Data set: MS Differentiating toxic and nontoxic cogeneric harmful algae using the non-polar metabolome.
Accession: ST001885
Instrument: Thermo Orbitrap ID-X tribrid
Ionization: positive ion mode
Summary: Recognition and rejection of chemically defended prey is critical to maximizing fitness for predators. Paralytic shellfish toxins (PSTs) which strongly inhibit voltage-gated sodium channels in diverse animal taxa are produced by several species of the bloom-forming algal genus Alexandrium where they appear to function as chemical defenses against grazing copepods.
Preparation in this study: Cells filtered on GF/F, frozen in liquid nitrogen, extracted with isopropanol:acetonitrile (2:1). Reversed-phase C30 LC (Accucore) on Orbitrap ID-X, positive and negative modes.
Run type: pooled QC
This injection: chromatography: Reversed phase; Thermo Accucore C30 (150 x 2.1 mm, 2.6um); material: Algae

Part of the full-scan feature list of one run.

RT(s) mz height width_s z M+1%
187 627.462 5.7e5 3 - -
188 1611.059 4.8e6 3 1 100
188 1616.015 2.8e6 3 1 140
188 635.467 2.3e6 3 1 45
188 1439.022 2.2e6 3 1 116
188 173.448 1.1e6 10 - -
188 333.243 8.2e5 4 - -
188 884.625 7.3e5 4 1 45
188 938.672 7.1e5 8 1 59
188 835.476 7.0e5 3 - -
188 670.468 2.6e6 3 1 43
188 622.525 2.3e6 4 1 54
188 826.546 2.1e6 3 1 52
188 760.573 1.9e6 4 1 54
188 642.473 1.2e6 10 - -
188 840.543 1.0e6 4 1 75
188 860.625 7.7e5 7 1 56
188 663.503 6.8e5 4 - -
188 720.519 5.9e5 6 - -
189 610.447 2.5e6 3 1 38
189 698.499 8.0e5 3 1 34
189 741.549 6.7e5 3 - -
189 478.389 5.6e5 8 - -
189 832.524 2.9e6 4 1 54
189 876.656 1.5e6 5 1 69
189 1579.021 9.9e5 2 1 51
189 930.645 8.0e5 8 1 61
189 958.571 6.6e5 3 1 79
189 1029.634 6.1e5 2 - -
190 686.557 4.8e6 4 1 42
190 838.546 4.4e6 4 1 62
190 832.593 2.7e6 4 1 47
190 830.614 1.2e6 17 - -
190 740.546 8.1e5 5 - -
190 1028.630 5.9e5 5 - -
190 605.420 2.0e6 4 1 60
190 907.541 1.8e6 3 1 27
190 587.410 1.4e6 4 1 43
190 646.504 9.0e5 10 - -
190 730.583 7.9e5 4 - -
190 810.540 7.4e5 4 - -
190 616.515 7.4e5 4 1 53
190 383.400 6.8e5 3 - -
190 1386.921 6.4e5 3 1 75
190 649.458 5.7e5 3 - -
191 787.464 1.3e6 4 1 46
191 331.227 1.1e6 4 1 27
191 843.502 7.9e5 3 1 54
191 598.447 7.2e5 4 1 38
191 888.635 4.8e6 4 1 63
191 812.604 2.5e6 4 1 52
191 906.538 1.9e6 4 - -
191 870.588 1.7e6 5 1 50
191 831.618 8.6e5 18 - -
191 638.499 8.2e5 4 1 40
191 714.531 7.1e5 6 - -
191 799.554 6.0e5 3 - -
192 814.583 2.5e6 3 1 48
192 664.536 2.0e6 3 1 35
192 818.578 1.9e6 2 1 57
192 670.504 1.0e6 6 1 33
192 611.467 7.4e5 4 1 58
192 622.504 6.0e5 3 - -
192 976.664 5.8e5 4 1 53
193 878.282 1.8e6 2 1 67
193 738.515 1.7e6 4 1 43
193 841.579 1.0e6 7 - -
193 770.557 8.7e5 10 - -
193 1021.592 8.8e5 3 1 68
194 1116.668 6.9e5 5 1 64
194 728.567 2.1e6 5 1 45
194 762.588 6.7e5 3 - -
195 879.978 6.4e5 3 - -
195 1766.182 5.9e5 2 1 129
195 788.604 4.6e6 3 1 50
195 578.499 2.9e6 3 1 29
195 856.558 2.5e6 3 1 50
195 620.492 2.3e6 3 1 37
195 838.619 1.3e6 3 1 56
195 377.284 9.8e5 6 - -
196 904.599 4.1e6 3 1 61
196 173.448 1.5e6 4 - -
196 1667.154 6.1e5 2 - -
197 674.520 2.2e6 4 1 44
197 600.483 1.8e6 4 1 42
197 778.714 8.2e5 5 - -
197 653.441 7.4e5 4 - -
197 779.729 5.6e5 3 - -
198 746.557 3.9e6 4 1 46
198 1566.119 2.2e6 3 1 92
198 1596.104 9.7e5 3 - -
199 1425.007 3.2e6 3 1 80
199 173.449 1.9e6 6 - -
199 589.425 1.3e6 4 - -
199 858.540 9.6e5 4 - -
199 620.510 9.6e5 4 - -
199 754.562 9.1e5 4 - -
199 1851.200 5.6e5 7 - -
199 654.444 5.6e5 2 - -
199 686.183 3.3e6 5 1 55
199 612.462 1.7e6 4 1 41
199 333.242 1.2e6 3 - -
199 465.514 1.1e6 4 - -
199 766.504 8.9e5 5 - -
200 607.436 2.2e6 4 1 47
200 740.546 2.0e6 5 1 50
200 808.524 1.8e6 3 1 70
200 698.499 1.7e6 5 1 56
200 1400.983 1.4e6 3 1 120
200 636.520 1.1e6 3 - -
200 855.594 8.4e5 3 - -
200 600.462 7.1e5 2 - -
200 878.570 3.8e6 3 1 68
200 716.567 2.4e6 4 1 49
200 804.598 8.3e5 4 1 58
200 636.463 7.7e5 4 1 56
200 405.213 6.4e5 10 1 25
200 762.532 6.3e5 6 - -
201 629.418 2.5e6 4 1 47
201 652.494 2.3e6 4 1 54
201 736.513 1.8e6 3 1 47
201 740.531 1.7e6 4 1 48
201 817.602 7.1e5 4 1 27
201 816.562 2.5e6 3 1 61
201 640.515 2.1e6 4 1 30
201 834.540 1.1e6 4 1 63
202 903.667 4.6e6 3 1 56
202 447.347 1.6e6 12 1 32
202 668.546 1.3e6 3 1 28
202 824.646 1.1e6 4 1 46
202 492.405 1.1e6 9 1 40
202 712.573 9.8e5 5 - -
202 645.470 8.7e5 3 1 43
202 684.541 8.1e5 5 1 43
202 928.599 7.3e5 5 1 69
202 798.588 3.7e6 6 - -
202 754.619 8.7e5 3 1 40
202 821.518 7.0e5 4 1 57
202 814.583 5.5e5 4 1 36
203 590.445 1.3e6 4 1 33
204 811.497 1.0e6 4 1 66
204 652.551 6.1e5 7 - -
204 441.453 2.0e6 5 1 36
204 799.591 1.8e6 7 - -
204 954.615 7.6e5 4 1 61
204 562.504 6.6e5 4 1 37
205 442.473 3.3e6 5 1 29
205 815.805 2.6e6 4 1 64
205 470.504 2.3e6 4 1 27
205 843.755 1.7e6 6 1 58
205 865.579 1.3e6 5 - -
205 1212.213 1.2e6 3 1 73
205 629.475 6.0e5 6 - -
205 419.397 3.1e6 4 1 28
205 859.539 1.2e6 3 1 63
205 880.928 1.2e6 4 1 62
206 748.573 1.6e6 6 1 42
206 616.461 1.3e6 4 1 38
206 787.693 1.0e6 6 1 57
206 843.646 6.2e5 4 - -
206 455.468 5.5e5 5 - -
206 770.615 2.0e6 4 1 52
206 1256.736 9.1e5 4 1 72
206 576.484 6.2e5 4 1 50
207 780.620 1.6e6 4 1 48
207 670.504 9.2e5 4 1 60
207 871.533 9.0e5 2 1 67
207 760.202 8.9e5 4 1 55
207 628.551 7.8e5 4 1 41
207 857.625 7.8e5 3 1 63
207 603.460 6.0e5 3 1 41
208 866.578 3.9e6 4 1 56
208 631.433 1.5e6 3 1 44
208 650.536 9.7e5 5 1 35
208 642.473 9.5e5 5 1 46
208 832.557 8.2e5 4 1 42
208 436.342 8.1e5 4 1 21
208 1005.860 6.7e5 2 1 57
208 654.509 3.5e6 4 1 44
208 853.579 1.4e6 4 - -
208 780.599 1.1e6 4 1 53
209 760.573 1.8e6 4 1 49
209 718.562 1.7e6 3 1 50
209 724.573 1.6e6 3 1 45
209 609.452 1.2e6 4 1 36
209 605.477 1.0e6 7 1 26
209 655.433 8.9e5 5 1 61
209 938.672 6.8e5 6 1 82
209 563.467 6.4e5 3 1 34
209 856.630 6.0e5 4 - -
210 638.478 2.6e6 4 1 43
210 837.584 1.5e6 6 1 63
210 581.478 1.3e6 4 1 44
210 744.520 1.0e6 4 1 48
210 899.672 1.0e6 3 1 72
210 943.662 7.3e5 4 1 58
210 615.441 6.9e5 3 1 35
210 624.463 5.9e5 7 1 47
210 1585.068 3.1e6 4 1 129
210 922.677 3.0e6 4 1 51
